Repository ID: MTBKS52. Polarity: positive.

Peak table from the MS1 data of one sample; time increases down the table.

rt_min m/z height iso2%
16.61 675.663 5.2e1 -
16.61 679.680 5.0e1 -
16.62 642.583 6.3e1 -
16.62 612.543 5.1e1 -
16.62 569.589 4.5e1 -
16.62 712.687 2.9e1 -
16.62 633.629 7.6e1 -
16.62 612.514 3.8e1 -
16.63 498.905 5.9e1 -
16.63 443.339 4.0e1 -
16.63 531.458 3.0e1 -
16.64 631.596 6.6e1 -
16.65 682.682 4.5e1 -
16.66 566.892 6.4e1 -
16.67 649.621 5.9e1 -
16.68 129.991 3.9e1 -
16.68 371.297 3.7e1 -
16.68 678.662 8.3e1 -
16.68 783.581 8.2e1 -
16.68 626.644 6.7e1 -
16.68 449.370 2.0e1 -
16.69 537.501 4.7e1 -
16.69 518.514 2.6e1 -
16.69 727.687 2.5e1 -
16.69 441.399 2.4e1 -
16.70 718.698 4.6e1 -
16.70 708.683 3.6e1 -
16.71 688.687 8.4e1 -
16.71 656.598 6.1e1 -
16.71 470.464 3.2e1 -
16.71 705.533 1.9e1 -
16.72 652.666 8.3e1 -
16.72 546.502 8.0e1 -
16.73 589.542 7.2e1 -
16.73 673.626 6.0e1 -
16.73 484.463 3.2e1 -
16.73 710.724 2.3e1 -
16.74 551.525 5.8e1 -
16.74 111.019 3.8e1 -
16.75 678.686 7.8e1 -
